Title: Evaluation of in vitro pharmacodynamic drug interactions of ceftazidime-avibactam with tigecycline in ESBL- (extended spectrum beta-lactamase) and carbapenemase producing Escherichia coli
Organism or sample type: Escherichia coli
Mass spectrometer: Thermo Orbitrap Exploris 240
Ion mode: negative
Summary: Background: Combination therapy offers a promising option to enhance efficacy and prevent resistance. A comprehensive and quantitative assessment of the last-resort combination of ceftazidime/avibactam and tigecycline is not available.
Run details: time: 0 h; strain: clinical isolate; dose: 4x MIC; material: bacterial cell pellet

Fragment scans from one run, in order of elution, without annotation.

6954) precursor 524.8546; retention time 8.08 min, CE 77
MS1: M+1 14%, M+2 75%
59.0141 585
132.9465 999
156.9916 278
295.1957 153
328.9773 174

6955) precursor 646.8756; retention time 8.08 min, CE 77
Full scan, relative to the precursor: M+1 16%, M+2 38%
112.8058 31
116.9939 29
156.9911 999
171.3736 27
174.4295 29
342.3560 30

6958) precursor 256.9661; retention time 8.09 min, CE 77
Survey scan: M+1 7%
56.0269 48
59.0139 999
88.7921 47
149.2061 48
164.1505 52
234.6708 52

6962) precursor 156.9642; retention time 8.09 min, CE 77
59.0139 999

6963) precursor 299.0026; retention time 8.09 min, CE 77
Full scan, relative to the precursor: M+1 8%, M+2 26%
52.6861 147
57.2102 148
59.0139 999
95.7350 122
120.6860 125
201.0263 514
293.3054 117

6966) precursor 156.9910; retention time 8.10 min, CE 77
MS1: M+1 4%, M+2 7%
59.0139 999

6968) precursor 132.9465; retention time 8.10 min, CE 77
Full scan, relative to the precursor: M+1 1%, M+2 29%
59.0139 999
66.9768 90
110.9500 96

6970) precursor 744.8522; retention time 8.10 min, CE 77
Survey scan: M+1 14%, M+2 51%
156.9910 999
177.1200 24
245.9070 27
254.9681 53
378.2746 23

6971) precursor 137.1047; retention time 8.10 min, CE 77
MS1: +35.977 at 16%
41.4097 53
67.0381 54
75.1272 50
93.0357 54
137.1049 999

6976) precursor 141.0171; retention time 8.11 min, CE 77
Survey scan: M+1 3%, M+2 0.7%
59.0139 999

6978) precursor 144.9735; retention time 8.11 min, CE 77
41.5041 134
44.9982 999
46.2193 137
57.0514 132
57.1563 146
59.0140 457
62.3573 135
63.3851 147
80.3780 143
114.7494 135

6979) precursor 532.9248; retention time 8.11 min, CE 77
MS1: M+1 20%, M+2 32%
59.0138 999
83.8982 120
141.0172 775
247.2288 122
398.4223 157
